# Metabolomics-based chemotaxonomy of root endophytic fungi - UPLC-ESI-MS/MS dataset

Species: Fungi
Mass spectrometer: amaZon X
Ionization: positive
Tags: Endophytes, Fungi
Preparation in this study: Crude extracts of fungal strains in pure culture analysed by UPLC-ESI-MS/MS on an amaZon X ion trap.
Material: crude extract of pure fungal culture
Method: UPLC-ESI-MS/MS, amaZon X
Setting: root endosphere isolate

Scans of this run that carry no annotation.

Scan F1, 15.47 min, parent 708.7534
551.219	4
607.275	27
608.272	10
663.360	100
664.357	41
665.367	5

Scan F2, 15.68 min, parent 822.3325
409.235	28
438.260	44
467.275	40
496.219	26
525.251	24
525.889	24
545.227	26
553.311	32
583.375	24
611.867	29
621.342	24
622.931	36
632.303	40
748.349	43
795.507	51
814.484	27
814.745	39
818.811	28
819.104	41
819.541	58
820.083	72
820.425	100

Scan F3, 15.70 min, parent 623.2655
337.129	9
347.897	4
367.155	8
425.240	6
471.772	6
493.562	4
519.391	6
547.364	10
551.501	12
552.409	6
578.349	4
603.408	10
605.572	4
606.401	8
621.459	100

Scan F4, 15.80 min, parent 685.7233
197.133	5
213.998	5
484.185	6
490.985	6
495.257	5
495.711	5
576.772	5
639.234	6
640.324	9
641.121	5
641.316	9
665.429	7
667.518	5
671.866	8
673.216	6
680.405	26
681.109	100
681.406	22
681.583	33
681.868	5
682.435	8
683.367	14

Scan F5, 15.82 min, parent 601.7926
349.152	100
350.148	23
459.351	8
460.304	6
515.313	6
541.134	4
545.406	7
559.285	20
585.257	11
599.420	7

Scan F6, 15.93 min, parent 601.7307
269.148	6
281.239	6
291.022	6
313.090	11
320.141	6
333.175	7
349.174	100
350.202	16
351.190	8
389.127	8
410.354	23
411.268	13
515.263	35
516.338	9
541.288	15
546.424	10
558.397	6
559.281	66
567.132	12
584.284	7
585.012	9
585.269	11

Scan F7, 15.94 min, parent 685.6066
401.186	15
433.296	12
447.201	13
532.189	12
542.116	11
577.209	11
583.285	12
612.294	14
640.350	44
641.335	32
652.363	13
665.317	35
666.311	28
667.472	16
668.319	20
680.225	12
680.880	100
681.121	72
681.421	18
681.615	38
683.330	26
683.579	17

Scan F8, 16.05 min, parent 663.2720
218.128	5
336.150	54
337.137	21
338.158	8
354.146	8
390.212	6
449.246	22
450.206	9
495.252	16
496.257	10
525.209	5
549.240	92
550.241	33
551.275	79
552.276	26
552.392	5
553.257	6
607.274	100
608.242	34
656.281	5
659.397	7
661.352	16

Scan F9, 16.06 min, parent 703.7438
389.123	96
419.164	86
420.155	23
425.208	30
569.364	100
570.307	32
571.413	17
593.314	40
612.250	20
641.355	17
684.024	16
685.374	40
686.462	24
695.378	22
695.684	17
696.402	14
697.709	17
698.381	22
698.868	34
699.670	25
700.408	22
701.571	43

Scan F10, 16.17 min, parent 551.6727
215.118	18
262.116	13
272.085	15
273.022	18
279.241	14
287.099	27
298.315	56
299.115	14
318.930	16
325.118	19
391.142	14
465.291	41
473.428	23
491.710	15
499.272	16
529.847	27
532.150	19
532.411	23
533.226	31
534.482	100
536.522	20
549.457	30

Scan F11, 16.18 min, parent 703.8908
313.167	37
384.370	10
415.866	12
417.211	13
419.148	10
425.191	22
438.228	12
494.284	13
547.315	13
593.290	100
679.117	10
685.341	12
695.918	10
696.152	12
696.580	13
697.881	16
698.620	14
698.955	17
699.396	15
700.412	13
701.323	38
701.543	11

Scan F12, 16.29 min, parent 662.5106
218.141	6
336.163	64
337.208	16
354.182	9
449.220	26
450.181	8
467.240	4
495.168	6
549.259	100
550.261	39
551.264	34
607.310	48
642.671	8
643.503	5
657.303	6
659.104	6
659.362	15
659.637	31
659.898	8
660.152	9
660.507	7

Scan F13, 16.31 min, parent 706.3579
244.261	5
313.143	10
389.321	5
425.302	6
489.267	4
525.237	4
554.328	4
570.273	5
593.321	58
594.390	18
621.342	4
663.378	7
684.866	6
687.487	5
693.235	8
700.080	4
700.548	8
701.301	4
702.299	4
703.400	65
703.585	6
704.413	100

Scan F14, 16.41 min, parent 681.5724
351.149	13
393.200	16
399.193	22
402.266	12
411.330	15
415.433	11
437.245	12
543.329	80
545.276	34
545.432	13
546.444	16
560.329	12
561.244	100
562.292	38
598.837	11
623.381	13
663.325	72
664.327	30
664.521	10
674.217	20
677.074	13
679.510	69

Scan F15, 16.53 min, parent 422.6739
134.115	39
135.171	4
148.133	12
296.203	10
322.284	9
336.269	100
337.245	53
338.250	10
350.267	10
351.285	8
352.262	4

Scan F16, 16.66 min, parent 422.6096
134.143	23
148.083	13
296.209	5
322.206	11
336.246	100
337.234	44
338.266	6
350.271	13
351.282	10

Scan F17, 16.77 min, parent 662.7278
218.130	7
336.172	56
337.154	17
354.167	10
449.256	27
450.116	6
495.240	7
549.252	100
550.260	31
551.290	27
552.224	8
607.284	31
608.340	6
658.883	4
659.327	8
659.575	8

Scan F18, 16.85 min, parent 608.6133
243.803	10
268.921	18
269.089	8
294.209	9
329.366	12
345.031	12
349.087	11
353.178	8
354.264	12
374.085	13
389.147	9
402.241	22
430.491	14
434.959	7
438.179	9
519.523	11
551.290	30
588.429	16
590.427	12
592.378	43
604.260	21
606.478	100

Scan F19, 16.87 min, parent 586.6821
474.277	55
475.295	21
530.309	100
531.321	31
532.288	6

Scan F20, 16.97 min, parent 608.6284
173.991	39
266.180	38
275.271	27
293.178	29
339.137	32
354.997	59
370.209	28
381.133	28
453.285	70
475.218	38
494.554	100
509.178	31
513.209	30
535.116	38
547.222	28
551.180	45
563.272	38
571.426	29
590.472	89
591.246	37
592.385	57
596.882	40

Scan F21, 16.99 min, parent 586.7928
474.279	51
475.293	20
530.324	100
531.314	38
532.386	5
568.339	4

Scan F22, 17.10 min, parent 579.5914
267.168	7
284.226	13
296.336	81
297.335	15
314.287	20
319.204	5
349.117	6
359.118	7
375.190	10
393.138	7
403.069	5
519.313	9
522.198	6
540.304	5
544.331	13
559.420	12
560.020	5
560.505	10
561.360	10
562.543	100
563.548	27
577.414	30

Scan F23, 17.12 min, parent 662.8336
218.090	8
336.139	59
337.190	15
338.151	5
354.139	10
449.229	23
450.265	8
495.223	8
549.270	100
550.236	28
551.246	34
552.314	9
607.290	40
608.261	12

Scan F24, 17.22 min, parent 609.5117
269.003	47
270.108	55
311.366	42
313.284	63
355.049	100
367.254	65
368.210	44
381.282	62
409.429	49
425.334	36
428.397	33
432.178	39
478.294	50
483.218	33
492.345	76
506.397	37
552.172	44
565.023	45
567.237	35
590.474	59
607.306	54
607.531	52

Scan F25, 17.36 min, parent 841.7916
409.149	50
438.241	56
467.758	100
495.303	69
525.379	43
541.459	38
553.792	44
554.301	52
582.226	64
604.449	40
612.323	43
670.397	53
719.437	70
795.445	64
817.752	63
834.303	90
834.842	59
835.253	65
836.223	65
837.535	39
838.257	62
839.341	41

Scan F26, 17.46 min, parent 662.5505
218.138	6
336.157	79
337.160	19
354.178	9
449.271	28
450.264	13
478.449	4
495.228	11
496.176	4
549.242	100
550.269	43
551.293	58
552.266	7
576.227	4
607.291	50
607.867	4
608.316	7
644.558	4
648.244	5
659.344	9

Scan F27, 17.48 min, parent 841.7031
371.237	75
409.771	79
438.273	57
467.359	59
495.822	70
526.616	57
527.617	56
563.319	57
583.328	71
621.381	56
669.386	67
737.464	81
805.673	54
818.902	51
827.984	65
833.541	56
834.324	53
834.575	71
835.027	66
836.553	100
836.901	70
838.605	65

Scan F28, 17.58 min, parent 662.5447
218.113	8
336.131	46
337.141	7
354.180	7
449.207	30
450.199	6
495.266	18
496.161	4
545.336	6
549.266	94
550.270	39
551.256	87
552.220	11
564.624	5
589.991	5
607.266	100
608.256	18
644.844	5
645.260	8
648.792	6
649.062	5
649.363	9

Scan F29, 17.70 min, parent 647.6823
235.042	9
273.066	7
291.075	12
329.190	16
347.144	11
385.200	29
386.175	5
441.247	100
442.286	29
443.308	4
591.359	40
592.276	26
593.296	5

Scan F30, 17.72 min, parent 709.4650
607.356	12
608.326	6
653.244	20
654.205	5
655.278	10
663.393	59
664.348	23
665.519	5
693.285	100
694.264	44
695.264	53
696.586	8
706.056	8
706.470	10
706.759	12
707.159	7
707.594	13

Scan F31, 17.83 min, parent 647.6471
235.018	6
291.136	7
329.188	9
347.162	16
348.199	4
385.199	33
386.197	6
441.259	100
442.248	26
443.246	5
535.305	6
591.322	41
592.296	18

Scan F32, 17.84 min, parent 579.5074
347.174	29
370.022	36
425.056	34
437.772	29
459.303	34
520.680	43
534.025	51
536.805	36
537.490	58
537.972	33
538.281	59
539.484	47
545.154	40
555.116	62
556.897	40
560.469	59
561.595	30
562.544	38
562.902	35
570.875	100
571.026	71
576.253	46

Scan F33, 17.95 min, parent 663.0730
336.154	14
337.130	4
449.277	7
495.250	15
496.235	7
549.274	28
550.285	11
551.280	65
552.269	25
607.333	100
608.262	33

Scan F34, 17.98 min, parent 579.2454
203.137	30
239.278	51
265.219	100
303.238	29
311.182	31
321.300	64
326.055	29
511.866	59
513.590	79
537.002	47
537.451	48
538.521	33
538.927	33
550.522	30
554.012	32
559.649	70
560.476	53
560.998	53
561.863	40
562.397	46
562.580	33
568.746	46

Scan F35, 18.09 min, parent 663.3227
336.151	11
449.242	6
495.229	19
496.284	4
549.304	25
550.292	8
551.291	68
552.289	22
607.276	100
607.502	7
607.931	6
608.254	39

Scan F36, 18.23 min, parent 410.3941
134.119	5
162.067	22
190.030	58
191.027	7
283.125	100
284.144	17
288.083	7
289.116	26
367.829	5
382.982	9
384.855	5
386.896	4

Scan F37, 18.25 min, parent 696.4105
240.073	13
310.089	29
311.087	9
336.000	9
338.143	30
402.190	12
402.921	8
412.116	9
428.153	11
430.170	100
431.173	32
456.168	11
458.169	69
459.154	12
596.538	10
634.639	9
635.800	15
648.747	10
668.284	10
672.595	9
673.845	10
688.353	8

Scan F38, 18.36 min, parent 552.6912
359.911	12
361.883	100
362.863	10
453.202	7
455.197	6
473.940	6
478.962	6
490.371	9
491.249	10
491.976	7
492.388	12
492.763	10
493.082	10
493.428	6
493.773	6
494.187	10
495.454	7
506.755	6
522.745	6
523.127	11
523.390	10
523.819	12

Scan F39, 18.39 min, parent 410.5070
134.138	8
162.118	20
190.043	82
191.062	10
283.165	100
284.238	19
289.029	22
289.208	5
365.099	4
382.952	5
383.896	7
384.405	5
384.893	5
386.743	5
388.297	6

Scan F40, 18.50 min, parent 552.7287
359.935	16
361.906	100
362.909	11
455.188	7
473.032	9
473.259	9
473.705	9
474.141	7
491.035	12
491.311	10
491.708	18
492.017	9
492.436	16
492.740	13
493.335	11
494.066	7
507.698	7
523.049	11
523.324	15
523.555	7
523.760	8
524.273	7

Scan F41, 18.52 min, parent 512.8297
435.233	58
437.121	52
455.169	46
471.712	85
472.954	45
474.874	52
483.169	41
485.734	54
486.169	56
486.456	42
487.711	50
488.206	57
489.021	52
491.162	100
492.023	81
492.602	70
493.072	95
493.530	56
504.586	54
505.163	45
506.430	44
506.910	42

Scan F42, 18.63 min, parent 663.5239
336.123	5
495.231	12
549.261	6
550.274	6
551.289	54
552.216	19
607.294	100
608.287	26
647.339	11
648.365	4

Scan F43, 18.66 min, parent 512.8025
435.174	53
437.170	61
455.242	89
471.682	58
472.417	61
484.676	100
485.221	61
486.309	55
488.279	61
489.020	73
490.217	75
490.710	51
491.399	67
491.866	72
492.211	51
492.655	68
492.843	54
493.035	64
494.152	55
495.051	61
499.847	52
504.526	66

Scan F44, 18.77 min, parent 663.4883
336.216	6
495.258	14
496.253	10
549.306	13
550.221	9
551.263	74
552.276	28
607.279	100
607.673	4
608.286	42
647.348	15
648.414	7

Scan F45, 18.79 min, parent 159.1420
107.067	14
112.939	18
115.006	100
116.049	14
117.911	23
128.894	18
135.888	15
141.916	23
149.028	20
153.959	13

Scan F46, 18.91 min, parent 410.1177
134.152	4
162.098	32
190.055	61
191.047	7
283.120	100
284.141	20
289.087	22
289.882	4
336.162	6
365.235	5
367.259	5
382.941	10
383.941	5
384.192	8
384.789	4
385.673	4
386.965	4
387.816	5

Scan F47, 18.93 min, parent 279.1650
121.083	18
122.116	17
136.993	29
149.080	18
150.022	22
177.159	20
180.027	76
200.940	28
218.999	100
219.272	20
219.980	34
228.214	17
232.115	16
233.101	29
234.975	21
236.926	17
257.908	75
259.968	40
263.205	56
275.935	37
276.778	60
277.122	14

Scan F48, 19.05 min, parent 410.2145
134.139	12
162.135	28
190.075	62
191.125	11
197.991	7
210.959	7
211.184	7
281.242	7
283.113	100
284.161	26
285.163	8
288.899	18
289.171	16
290.072	10
311.293	8
318.821	6
321.057	6
383.010	7
384.079	7
388.188	15
391.302	13
393.283	11

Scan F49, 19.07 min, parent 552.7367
288.147	25
352.084	32
361.789	100
363.684	45
473.488	26
477.676	28
492.398	37
492.970	38
493.241	26
493.656	54
493.911	26
510.743	28
516.897	35
523.052	42
523.368	30
528.961	37
530.611	50
531.686	41
534.445	41
535.016	26
540.835	61
552.743	42

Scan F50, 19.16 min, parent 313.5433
123.084	100
125.900	17
137.053	31
150.834	17
168.959	20
189.053	10
201.069	10
208.053	18
215.084	9
219.165	14
221.245	19
239.210	38
253.928	11
257.242	23
258.176	17
267.085	22
283.958	10
285.834	12
294.210	11
296.833	24
299.773	17
311.166	17

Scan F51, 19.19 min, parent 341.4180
109.110	100
111.084	28
117.084	14
123.113	54
136.863	17
137.162	11
145.114	21
160.053	14
173.116	11
177.084	15
191.209	25
201.028	11
239.115	26
248.131	20
266.866	10
267.155	73
267.961	18
282.053	21
295.783	24
319.366	16
332.772	13
338.022	10

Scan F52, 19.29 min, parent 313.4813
108.904	12
109.138	56
111.109	22
121.021	7
123.079	56
125.159	12
128.959	8
137.161	18
145.053	16
151.126	22
155.025	7
165.202	11
229.209	10
239.192	7
240.240	8
254.928	11
256.274	13
257.192	100
258.178	13
267.178	26
286.084	7
293.865	9

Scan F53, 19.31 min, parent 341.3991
103.081	14
107.084	20
123.167	41
125.096	76
137.132	29
164.804	14
192.990	11
242.928	11
248.178	15
269.147	21
281.115	14
285.024	25
285.278	100
306.991	20
320.682	23
322.150	27
323.294	48
328.790	36
331.149	18
333.085	39
334.181	28
339.336	16

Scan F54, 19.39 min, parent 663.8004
495.234	6
496.281	6
551.258	64
552.259	22
553.245	4
607.298	100
608.269	42
647.306	7
648.341	4
